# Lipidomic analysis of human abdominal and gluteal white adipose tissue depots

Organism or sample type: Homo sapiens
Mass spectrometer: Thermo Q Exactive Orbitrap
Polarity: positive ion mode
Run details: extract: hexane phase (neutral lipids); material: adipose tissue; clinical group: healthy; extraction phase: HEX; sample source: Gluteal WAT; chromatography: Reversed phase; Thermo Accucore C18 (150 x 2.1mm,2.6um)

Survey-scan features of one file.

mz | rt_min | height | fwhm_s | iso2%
816.605 | 17.57 | 5.2e5 | 34 | -
852.763 | 17.57 | 4.4e5 | 42 | -
937.777 | 17.57 | 3.5e5 | 21 | -
816.833 | 17.57 | 3.2e5 | 21 | -
879.621 | 17.57 | 3.1e5 | 26 | -
314.269 | 17.57 | 2.1e5 | 449 | -
885.668 | 17.62 | 1.3e6 | 11 | -
816.772 | 17.62 | 1.2e6 | 29 | -
863.691 | 17.62 | 7.8e5 | 11 | -
799.683 | 17.62 | 4.4e5 | 26 | -
906.643 | 17.62 | 4.0e5 | 21 | -
908.750 | 17.62 | 4.0e5 | 11 | -
860.684 | 17.62 | 3.1e5 | 34 | -
354.285 | 17.62 | 2.0e5 | 660 | -
865.694 | 17.62 | 2.0e5 | 13 | -
518.430 | 17.62 | 1.8e5 | 11 | -
304.300 | 17.66 | 1.0e6 | 535 | -
842.790 | 17.66 | 9.7e5 | 24 | -
909.750 | 17.66 | 7.5e5 | 16 | -
774.663 | 17.66 | 7.4e5 | 13 | -
327.382 | 17.66 | 3.0e5 | 446 | -
842.854 | 17.66 | 2.4e5 | 18 | -
1051.642 | 17.66 | 1.9e5 | 16 | -
299.258 | 17.66 | 1.5e5 | 40 | -
418.244 | 17.71 | 1.2e6 | 399 | -
1128.315 | 17.71 | 1.0e6 | 13 | 102
868.828 | 17.71 | 1.0e6 | 34 | -
942.810 | 17.71 | 6.6e5 | 101 | -
840.758 | 17.71 | 4.6e5 | 26 | -
932.654 | 17.71 | 3.4e5 | 24 | -
852.717 | 17.71 | 2.7e5 | 26 | -
1025.623 | 17.71 | 2.5e5 | 24 | -
931.653 | 17.71 | 2.4e5 | 26 | -
376.306 | 17.71 | 2.1e5 | 40 | -
314.147 | 17.71 | 1.8e5 | 40 | -
923.840 | 17.71 | 1.8e5 | 26 | -
842.657 | 17.75 | 1.1e6 | 24 | -
941.688 | 17.75 | 1.0e6 | 42 | -
452.322 | 17.75 | 8.0e5 | 527 | -
843.643 | 17.75 | 8.0e5 | 26 | -
939.685 | 17.75 | 5.6e5 | 34 | -
842.615 | 17.75 | 4.9e5 | 26 | -
892.668 | 17.75 | 3.3e5 | 18 | -
537.536 | 17.75 | 2.9e5 | 32 | -
729.520 | 17.75 | 1.8e5 | 166 | -
267.172 | 17.75 | 1.5e5 | 24 | -
913.767 | 17.79 | 9.5e5 | 29 | -
597.488 | 17.79 | 2.2e5 | 13 | -
465.362 | 17.79 | 2.1e5 | 32 | -
393.290 | 17.79 | 1.5e5 | 13 | -
894.847 | 17.84 | 7.3e5 | 26 | -
861.640 | 17.84 | 5.4e5 | 13 | -
903.821 | 17.84 | 3.9e5 | 794 | -
905.637 | 17.84 | 2.6e5 | 24 | -
259.133 | 17.84 | 2.0e5 | 29 | -
531.408 | 17.84 | 1.9e5 | 32 | -
942.756 | 17.88 | 9.1e5 | 16 | -
772.276 | 17.88 | 2.0e5 | 40 | -
877.651 | 17.88 | 2.0e5 | 13 | -
328.081 | 17.88 | 1.8e5 | 37 | -
759.221 | 17.88 | 1.7e5 | 26 | -
944.825 | 17.92 | 1.2e6 | 29 | -
967.698 | 17.92 | 7.6e5 | 32 | -
894.681 | 17.92 | 7.1e5 | 26 | -
603.535 | 17.92 | 6.3e5 | 32 | -
773.605 | 17.92 | 6.1e5 | 18 | -
966.812 | 17.92 | 2.2e5 | 37 | -
851.655 | 17.97 | 6.7e5 | 24 | 28
965.701 | 17.97 | 5.7e5 | 19 | -
803.767 | 17.97 | 2.9e5 | 16 | -
878.813 | 17.97 | 2.7e5 | 13 | -
372.319 | 17.97 | 2.1e5 | 37 | -
984.686 | 17.97 | 1.9e5 | 19 | -
379.252 | 17.97 | 1.9e5 | 29 | -
556.860 | 17.97 | 1.9e5 | 21 | -
674.410 | 17.97 | 1.5e5 | 26 | -
825.638 | 18.01 | 1.2e6 | 19 | 24
946.840 | 18.01 | 8.8e5 | 29 | -
799.624 | 18.01 | 8.5e5 | 26 | -
939.740 | 18.01 | 6.0e5 | 21 | -
776.752 | 18.01 | 5.9e5 | 11 | -
885.694 | 18.01 | 4.8e5 | 21 | -
279.232 | 18.01 | 3.9e5 | 964 | -
808.732 | 18.01 | 2.9e5 | 18 | -
973.801 | 18.01 | 2.4e5 | 21 | -
335.125 | 18.01 | 2.2e5 | 19 | -
414.270 | 18.01 | 2.2e5 | 37 | -
301.141 | 18.01 | 2.1e5 | 26 | -
994.784 | 18.06 | 6.0e5 | 11 | -
309.227 | 18.06 | 2.2e5 | 50 | -
379.917 | 18.06 | 1.9e5 | 24 | -
952.800 | 18.06 | 1.3e5 | 13 | -
887.751 | 18.10 | 1.1e6 | 45 | -
877.667 | 18.10 | 6.0e5 | 11 | -
273.167 | 18.10 | 4.0e5 | 37 | -
958.673 | 18.10 | 3.3e5 | 32 | -
934.785 | 18.10 | 3.0e5 | 13 | -
975.742 | 18.10 | 3.0e5 | 13 | -
578.522 | 18.10 | 2.8e5 | 72 | -
954.748 | 18.10 | 2.1e5 | 11 | -
288.922 | 18.10 | 2.0e5 | 19 | -
910.785 | 18.10 | 1.9e5 | 19 | -
425.135 | 18.10 | 1.6e5 | 24 | -
910.748 | 18.15 | 1.1e6 | 19 | -
902.720 | 18.15 | 1.0e6 | 26 | -
859.722 | 18.15 | 7.1e5 | 11 | -
942.695 | 18.15 | 6.3e5 | 19 | -
950.790 | 18.15 | 5.9e5 | 26 | -
913.723 | 18.15 | 5.7e5 | 24 | -
969.704 | 18.15 | 2.0e5 | 24 | -
702.865 | 18.15 | 1.5e5 | 24 | -
887.710 | 18.19 | 9.2e5 | 11 | -
802.766 | 18.19 | 4.7e5 | 24 | -
927.728 | 18.23 | 1.1e6 | 32 | -
959.653 | 18.23 | 5.7e5 | 11 | -
860.772 | 18.23 | 5.0e5 | 16 | -
419.247 | 18.23 | 2.9e5 | 147 | -
767.660 | 18.23 | 2.0e5 | 29 | -
932.771 | 18.28 | 8.5e5 | 16 | -
893.670 | 18.28 | 7.2e5 | 11 | -
882.644 | 18.28 | 5.4e5 | 13 | -
775.684 | 18.32 | 1.0e6 | 10 | -
291.253 | 18.36 | 2.4e5 | 60 | -
867.670 | 18.41 | 1.2e6 | 47 | -
828.717 | 18.41 | 9.2e5 | 37 | -
801.697 | 18.45 | 1.4e6 | 29 | -
468.413 | 18.45 | 4.7e5 | 24 | -
827.710 | 18.54 | 1.3e6 | 39 | -
577.518 | 18.54 | 9.7e5 | 26 | -
269.211 | 18.54 | 4.6e5 | 52 | -
368.425 | 18.54 | 4.5e5 | 44 | -
523.472 | 18.58 | 1.4e6 | 16 | -
895.800 | 18.58 | 1.3e6 | 16 | -
849.758 | 18.58 | 7.9e5 | 34 | -
599.503 | 18.63 | 1.4e6 | 21 | -
332.331 | 18.63 | 2.8e5 | 79 | -
871.644 | 18.67 | 1.0e6 | 16 | -
604.581 | 18.67 | 7.0e5 | 10 | -
879.743 | 18.76 | 1.3e6 | 18 | -
901.780 | 18.76 | 7.8e5 | 10 | -
571.471 | 18.76 | 7.4e5 | 21 | -
295.227 | 18.80 | 4.1e5 | 44 | -
300.290 | 18.80 | 3.9e5 | 34 | -
512.416 | 18.80 | 2.8e5 | 29 | -
312.362 | 18.84 | 6.7e5 | 34 | -
526.432 | 18.84 | 4.5e5 | 44 | -
764.678 | 18.84 | 4.1e5 | 29 | -
420.332 | 18.84 | 3.8e5 | 42 | -
664.457 | 18.84 | 3.0e5 | 34 | -
915.679 | 18.89 | 6.4e5 | 13 | -
850.784 | 18.89 | 6.4e5 | 29 | -
597.487 | 18.89 | 5.8e5 | 23 | -
447.279 | 18.89 | 4.1e5 | 29 | -
297.242 | 18.89 | 3.0e5 | 24 | -
752.673 | 18.93 | 8.2e5 | 16 | -
960.685 | 18.93 | 5.4e5 | 29 | -
947.842 | 18.93 | 5.3e5 | 29 | -
806.646 | 18.97 | 1.1e6 | 21 | -
827.657 | 18.97 | 9.5e5 | 18 | -
828.656 | 18.97 | 8.8e5 | 18 | -
806.661 | 18.97 | 7.1e5 | 16 | -
507.442 | 18.97 | 5.8e5 | 18 | -
941.704 | 19.02 | 1.0e6 | 13 | -
801.640 | 19.02 | 8.8e5 | 10 | -
790.694 | 19.02 | 3.8e5 | 13 | -
419.316 | 19.02 | 3.7e5 | 18 | -
556.444 | 19.02 | 3.3e5 | 16 | -
832.823 | 19.06 | 1.3e6 | 23 | -
535.472 | 19.06 | 9.2e5 | 21 | -
905.693 | 19.06 | 7.9e5 | 13 | -
327.078 | 19.06 | 6.5e5 | 42 | -
561.487 | 19.06 | 6.5e5 | 26 | -
329.005 | 19.06 | 5.2e5 | 34 | -
273.168 | 19.06 | 2.5e5 | 16 | -
291.253 | 19.06 | 2.2e5 | 18 | -
313.143 | 19.10 | 5.7e5 | 26 | -
279.159 | 19.10 | 4.8e5 | 39 | -
544.457 | 19.10 | 4.5e5 | 34 | -
419.247 | 19.10 | 3.9e5 | 39 | -
383.204 | 19.10 | 3.5e5 | 37 | -
327.382 | 19.10 | 3.2e5 | 21 | -
339.289 | 19.10 | 2.7e5 | 18 | -
759.650 | 19.15 | 1.2e6 | 10 | -
879.684 | 19.15 | 1.1e6 | 18 | -
509.457 | 19.15 | 5.2e5 | 13 | -
940.800 | 19.15 | 4.7e5 | 10 | -
680.478 | 19.15 | 4.4e5 | 24 | -
327.008 | 19.15 | 4.4e5 | 34 | -
305.303 | 19.15 | 3.4e5 | 31 | -
369.125 | 19.15 | 3.3e5 | 29 | -
251.047 | 19.15 | 3.3e5 | 42 | -
430.914 | 19.15 | 2.8e5 | 18 | -
912.799 | 19.19 | 1.4e6 | 18 | -
395.364 | 19.19 | 1.0e6 | 241 | -
998.816 | 19.19 | 9.3e5 | 13 | -
937.803 | 19.19 | 9.0e5 | 18 | -
995.727 | 19.19 | 8.8e5 | 16 | -
945.723 | 19.19 | 8.7e5 | 13 | -
468.390 | 19.19 | 4.0e5 | 37 | -
394.353 | 19.19 | 3.6e5 | 16 | -
